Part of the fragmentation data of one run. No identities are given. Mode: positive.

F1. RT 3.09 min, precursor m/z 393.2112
Ion m/z: 393.207,391.256,358.207,350.204,344.891,195.104,149.026
rel. int.: 100,6,8,9,7,5,11

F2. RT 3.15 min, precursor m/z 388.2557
Ion m/z: 386.059,371.225,341.230,223.144,211.090,208.131,206.136,205.131,197.132,178.118,159.123
rel. int.: 8,9,8,6,5,6,11,100,8,6,8

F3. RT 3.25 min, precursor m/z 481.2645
Ion m/z: 481.260,462.082,329.149,281.099,245.106,227.179,217.960
rel. int.: 100,6,6,5,5,5,7

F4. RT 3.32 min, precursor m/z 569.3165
Ion m/z: 569.314,567.540,567.270,442.466,433.967,371.940,256.001,254.159
rel. int.: 100,5,5,4,4,5,5,4

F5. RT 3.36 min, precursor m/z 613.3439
Ion m/z: 613.338,593.357,421.629
rel. int.: 100,5,7

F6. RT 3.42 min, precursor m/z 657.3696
Ion m/z: 657.365,653.391,197.087
rel. int.: 100,6,5

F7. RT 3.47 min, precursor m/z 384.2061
Ion m/z: 384.202,373.218,223.134,206.133,205.131,186.096,184.150,183.149,183.113,178.122,177.108,166.097,156.136,133.088
rel. int.: 22,4,4,7,100,4,7,27,4,9,5,5,5,6

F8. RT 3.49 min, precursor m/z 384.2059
Ion m/z: 384.204,223.140,206.139,205.131,184.152,183.148,178.119,156.138,155.098
rel. int.: 11,3,5,100,4,21,12,7,3

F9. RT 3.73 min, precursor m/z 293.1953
Ion m/z: 293.192,280.191,279.688,257.115,248.117,235.217,230.108,220.133,212.095,211.128,202.121,194.085,193.122,156.138
rel. int.: 60,22,100,17,31,13,55,19,63,70,11,20,18,17

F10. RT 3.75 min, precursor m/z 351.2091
Ion m/z: 351.206,349.199,333.205,332.220,331.188,331.162,318.210,303.902,302.056,284.098,247.131,227.071,205.125,105.068
rel. int.: 100,7,9,8,9,8,6,8,7,7,6,7,10,11

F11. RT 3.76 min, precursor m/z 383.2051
Ion m/z: 383.203,309.176,295.179,241.084,232.073,205.130,186.088,184.152,183.149,178.122,157.140,156.137,145.089,109.062
rel. int.: 13,6,9,6,7,68,6,35,100,10,10,24,6,6

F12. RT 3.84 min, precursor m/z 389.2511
Ion m/z: 389.253,345.166,333.130,261.150,228.145,207.134,206.134,205.130,178.119,177.087,149.024,136.064,127.067
rel. int.: 43,5,10,8,9,7,11,100,7,6,13,8,6

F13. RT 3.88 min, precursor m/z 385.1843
Ion m/z: 372.688,370.028,366.216,265.147,260.074,220.121,206.131,205.131,196.106,196.053,184.156,183.143,175.041,91.057
rel. int.: 9,9,9,8,9,8,12,100,8,9,11,13,8,8

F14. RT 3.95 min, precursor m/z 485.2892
Ion m/z: 485.286,470.285,467.321,466.316,448.306,430.291,413.280,412.284,337.249,319.248,261.156,255.174,158.081,93.072
rel. int.: 38,54,29,100,37,34,35,59,42,31,22,21,25,31

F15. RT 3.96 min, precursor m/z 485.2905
Ion m/z: 485.290,467.324,466.316,449.308,448.308,431.295,430.297,413.274,412.284,338.259,337.260,319.237,227.145,175.112
rel. int.: 33,26,76,18,36,19,55,36,100,18,30,26,17,20

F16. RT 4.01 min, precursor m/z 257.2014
Ion m/z: 257.201,255.185,245.131,240.194,187.118,179.089,174.997,154.075,153.137,133.099,132.018,123.082,106.098,105.069
rel. int.: 100,9,7,9,6,6,6,7,6,6,6,12,6,19

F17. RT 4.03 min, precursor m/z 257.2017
Ion m/z: 257.201,255.154,240.186,187.121,169.127,163.073,153.137,152.053,149.131,149.056,108.043,105.069,103.051,97.066
rel. int.: 100,6,4,7,6,8,7,5,4,5,5,20,7,5

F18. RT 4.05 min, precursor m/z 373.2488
Ion m/z: 373.249,371.175,314.228,313.227,283.186,283.120,229.127,228.126,208.100,180.127,173.097,169.109,151.121,105.069
rel. int.: 100,19,17,28,7,7,12,8,6,9,8,7,12,17

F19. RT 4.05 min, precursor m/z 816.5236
Ion m/z: 522.226,490.306,489.302,488.788,488.297,467.319,466.316,448.306,430.297,413.286,412.284,351.214,349.198,134.087
rel. int.: 6,9,52,4,100,5,10,5,6,6,6,16,6,4

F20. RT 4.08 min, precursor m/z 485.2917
Ion m/z: 485.289,470.285,467.317,466.317,449.305,448.301,431.298,430.295,414.292,413.286,412.283,338.253,337.250,319.238
rel. int.: 67,19,58,100,25,54,18,67,17,39,82,26,58,31

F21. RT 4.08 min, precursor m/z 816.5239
Ion m/z: 504.265,490.304,489.301,488.298,470.291,466.312,412.285,351.209,350.203,349.201,337.251,319.242,213.164,97.064
rel. int.: 9,6,24,100,6,14,18,16,6,7,8,7,7,7

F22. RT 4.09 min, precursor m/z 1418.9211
Ion m/z: 970.586,955.605,954.610,953.602,949.646,490.299,489.300,488.298,468.310,466.315,449.301,448.311,430.294,412.278
rel. int.: 8,9,29,44,8,8,32,100,7,19,10,8,6,6

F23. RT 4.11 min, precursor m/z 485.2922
Ion m/z: 485.287,470.284,467.317,466.315,449.306,448.304,431.297,430.293,414.280,413.280,412.282,337.251,319.239,227.141
rel. int.: 64,22,32,87,16,35,21,54,16,52,100,49,37,21

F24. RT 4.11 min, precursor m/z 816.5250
Ion m/z: 490.302,489.304,488.297,467.319,466.309,449.318,448.311,413.286,412.284,401.186,353.111,351.214,349.198,196.108
rel. int.: 12,18,100,9,14,5,6,6,10,5,6,14,8,5

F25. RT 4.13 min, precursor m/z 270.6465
Ion m/z: 269.129,262.141,255.163,253.134,244.131,233.084,231.141,221.232,210.105,206.057,190.029,166.094,121.102,105.071
rel. int.: 13,100,17,49,29,13,13,18,13,13,14,14,14,19

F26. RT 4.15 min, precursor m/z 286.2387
Ion m/z: 286.238,284.201,254.115,253.189,251.203,245.146,242.151,240.197,205.812,203.051,159.115,130.086,128.070,112.079
rel. int.: 100,17,8,9,11,11,9,22,8,8,8,12,9,10

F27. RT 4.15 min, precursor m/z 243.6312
Ion m/z: 241.109,227.181,227.105,226.179,208.173,205.120,198.184,182.172,181.161,180.180,161.106,141.071,114.089,105.072
rel. int.: 8,37,7,100,11,8,18,8,25,17,8,8,9,8

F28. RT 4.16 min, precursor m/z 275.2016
Ion m/z: 265.114,262.144,255.132,253.137,250.141,248.130,244.133,237.166,227.183,159.085,147.115,141.076,107.085,105.066
rel. int.: 18,98,19,100,28,17,62,20,18,16,20,16,23,20

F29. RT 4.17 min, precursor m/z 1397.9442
Ion m/z: 1397.929,933.631,932.626,931.625,468.322,467.320,466.317,449.309,448.306,431.298,430.296,413.287,412.284
rel. int.: 4,11,35,64,4,21,100,11,35,16,49,6,23

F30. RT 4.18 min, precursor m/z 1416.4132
Ion m/z: 970.575,969.573,955.608,954.607,953.606,932.623,931.616,717.938,489.301,488.298,467.314,466.314,448.306,430.294
rel. int.: 16,18,16,59,99,13,11,12,35,100,11,42,14,13

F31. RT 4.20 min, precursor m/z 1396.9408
Ion m/z: 1396.947,933.629,932.625,931.625,468.321,467.319,466.316,449.308,448.307,432.299,431.297,430.294,413.285,412.282
rel. int.: 8,16,42,69,9,26,100,15,62,7,13,53,9,27

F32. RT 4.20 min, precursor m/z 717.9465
Ion m/z: 717.944,506.272,505.265,504.261,488.299,467.323,466.317,448.307,431.295,430.297,413.294,412.284,337.252,319.241
rel. int.: 54,14,34,100,18,27,68,15,12,54,11,93,55,12

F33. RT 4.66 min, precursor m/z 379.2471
Ion m/z: 379.244,377.228,345.246,293.218,255.165,252.171,249.139,246.160,243.133,179.104,159.050,158.121,141.064,105.071
rel. int.: 100,24,6,6,6,5,6,5,6,7,6,5,5,4

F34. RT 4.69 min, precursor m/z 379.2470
Ion m/z: 379.245,377.231,377.160,372.251,333.199,331.180,318.174,285.125,233.080,159.080,155.013,149.136,139.040,137.095
rel. int.: 100,34,9,6,6,8,6,7,6,14,7,6,6,6

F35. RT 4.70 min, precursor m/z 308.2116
Ion m/z: 300.211,299.709,299.206,293.211,290.201,289.179,275.196,271.227,271.166,253.214,253.115,225.223,207.204,155.039
rel. int.: 13,45,100,18,17,31,10,18,12,22,9,14,8,9

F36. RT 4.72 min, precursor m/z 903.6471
Ion m/z: 617.417,616.418,615.413,599.410,598.407,597.402,580.394,579.393,561.387,363.206,345.193,328.187,327.187,309.174
rel. int.: 12,29,100,7,14,36,11,43,8,11,15,7,31,11

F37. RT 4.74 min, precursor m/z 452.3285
Ion m/z: 363.206,345.192,328.187,327.184,309.174,308.709,308.210,300.208,299.712,299.205,253.214,235.211,225.218,175.144
rel. int.: 8,15,19,36,23,45,100,10,14,58,16,13,10,12

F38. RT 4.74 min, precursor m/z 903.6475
Ion m/z: 617.421,616.415,615.414,598.403,597.399,581.391,580.394,579.393,561.387,363.205,346.194,345.195,327.184,309.174
rel. int.: 10,43,100,19,32,6,13,44,9,9,7,27,39,10

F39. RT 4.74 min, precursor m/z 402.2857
Ion m/z: 402.284,399.229,344.161,308.707,299.205,287.204,286.200,231.139,230.137,174.077,164.077,160.992,158.113,95.023
rel. int.: 100,9,9,11,15,16,12,17,43,41,10,8,12,8

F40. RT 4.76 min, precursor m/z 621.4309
Ion m/z: 335.212,334.207,333.202,331.188,315.191,313.176,312.221,311.220,235.132
rel. int.: 3,24,100,12,6,5,10,22,4

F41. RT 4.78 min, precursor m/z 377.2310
Ion m/z: 377.231,375.210,361.214,359.220,299.211,274.175,234.220,221.121,207.053,205.131,171.118,156.000,131.086,119.105
rel. int.: 100,10,5,3,5,6,5,5,3,5,5,4,7,6

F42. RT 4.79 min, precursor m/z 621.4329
Ion m/z: 335.217,334.206,333.203,331.187,315.189,312.221,311.220,293.209,253.217
rel. int.: 6,22,100,10,7,6,28,3,3

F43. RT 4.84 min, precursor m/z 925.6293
Ion m/z: 924.013,923.005,922.006,640.415,639.399,638.396,637.398,635.382,634.392,633.384,619.386,367.177,349.165,269.103
rel. int.: 10,45,100,9,14,25,42,12,10,13,9,36,16,12

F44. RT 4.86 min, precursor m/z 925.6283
Ion m/z: 923.010,922.007,639.402,638.395,637.397,636.382,635.384,634.391,633.386,601.377,385.193,368.180,367.179,349.168
rel. int.: 36,91,14,39,100,12,24,23,20,17,10,12,74,26

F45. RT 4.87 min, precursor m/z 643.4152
Ion m/z: 623.371,359.221,357.206,355.185,352.211,344.216,335.212,334.207,333.204,331.185,315.185,311.221,275.200,257.095
rel. int.: 4,4,13,16,6,5,4,22,100,4,4,9,4,4

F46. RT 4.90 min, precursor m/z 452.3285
Ion m/z: 345.193,327.184,309.210,309.173,308.712,308.210,299.707,299.206,290.198,271.226,253.218,235.210,225.221,191.114
rel. int.: 24,79,12,29,38,100,30,83,14,12,12,11,20,14

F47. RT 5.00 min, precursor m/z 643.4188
Ion m/z: 483.709,379.255,355.183,350.175,337.156,336.178,335.215,334.205,333.204,331.182,329.168,277.143,235.127,159.075
rel. int.: 4,5,5,4,5,4,10,9,100,5,6,4,10,4

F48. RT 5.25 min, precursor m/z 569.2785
Ion m/z: 569.277,567.398,549.242,541.279,538.256,510.249,509.248,508.256,482.212,481.259,423.224,409.264,341.028,298.153
rel. int.: 100,8,9,15,9,7,8,9,7,6,6,7,7,7

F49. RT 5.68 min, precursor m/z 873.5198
Ion m/z: 873.520,613.338,597.334,596.334,595.330,540.282,539.264,357.159,353.162,336.162,335.154,318.152,317.143,305.954
rel. int.: 6,7,16,29,100,7,22,7,32,12,54,6,22,5

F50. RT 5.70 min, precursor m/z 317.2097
Ion m/z: 317.207,309.175,300.201,299.199,295.061,263.130,245.119,237.096,223.064,213.134,205.159,183.126,117.072,91.057
rel. int.: 100,7,9,18,7,7,6,6,6,7,5,5,5,5

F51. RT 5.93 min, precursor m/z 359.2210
Ion m/z: 359.218,357.200,357.163,356.144,315.200,285.177,273.091,196.068,166.074,153.055,97.015
rel. int.: 100,11,11,8,10,7,8,6,14,11,11

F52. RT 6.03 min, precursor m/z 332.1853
Ion m/z: 332.182,315.188,314.270,313.172,309.079,287.167,264.235,246.163,229.171,219.139,194.107,190.098,178.126
rel. int.: 100,9,5,6,9,7,8,8,8,6,7,8,7

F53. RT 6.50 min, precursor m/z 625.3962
Ion m/z: 625.393,579.389,359.217,358.210,357.205,355.183,354.263,353.160,346.201,345.196,327.182,312.252,309.176,235.201
rel. int.: 100,11,37,21,42,11,25,16,15,18,32,11,21,12

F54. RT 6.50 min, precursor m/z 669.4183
Ion m/z: 669.416,403.013,402.233,401.236,400.210,399.252,399.208,398.216,397.210,375.178,362.241,361.234,327.190,129.989
rel. int.: 100,6,6,7,5,5,11,5,21,6,11,27,5,7

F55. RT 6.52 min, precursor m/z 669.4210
Ion m/z: 669.417,403.110,401.209,399.204,398.264,397.285,397.208,362.239,361.231,315.179,309.175,295.188,293.208,251.802
rel. int.: 100,8,7,5,10,6,11,14,17,6,7,5,8,6

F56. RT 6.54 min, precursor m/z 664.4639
Ion m/z: 664.461,397.208,395.173,391.205,361.237,345.201,327.183,309.173,293.209,277.217,233.191,147.080,133.086,121.065
rel. int.: 20,16,12,13,100,21,55,20,14,20,28,14,35,12

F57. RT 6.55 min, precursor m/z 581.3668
Ion m/z: 581.365,579.467,449.312,315.191,315.158,311.180,311.141,310.186,309.183,293.209,254.218,253.213,233.047,217.996
rel. int.: 100,5,6,7,4,4,6,6,26,9,5,6,5,5

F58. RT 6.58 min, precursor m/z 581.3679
Ion m/z: 581.364,453.771,447.241,403.781,327.181,315.193,315.151,311.179,309.176,293.210,293.174,207.207,181.084,172.076
rel. int.: 100,3,4,3,4,4,4,3,15,7,3,3,4,4

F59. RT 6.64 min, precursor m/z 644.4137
Ion m/z: 644.405,641.355,628.926,593.370,440.716,377.248,376.246,375.212,374.200,373.198,371.163,327.186,277.208,271.225
rel. int.: 20,18,11,12,9,16,100,19,17,20,15,16,9,9

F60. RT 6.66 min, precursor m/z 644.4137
Ion m/z: 641.374,628.920,628.400,377.248,376.247,376.119,374.194,373.198,372.212,327.183,325.709,308.192,293.209,100.111
rel. int.: 7,7,11,14,100,8,9,35,8,21,8,8,9,13

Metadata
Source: Cyanobacteria
MS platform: maXis
Preparation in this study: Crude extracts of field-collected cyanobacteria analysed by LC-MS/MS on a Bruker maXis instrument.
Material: field-collected marine cyanobacteria crude extract
Method: maXis LC-MS/MS
Data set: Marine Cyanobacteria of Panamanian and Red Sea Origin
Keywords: cyanobacteria
Repository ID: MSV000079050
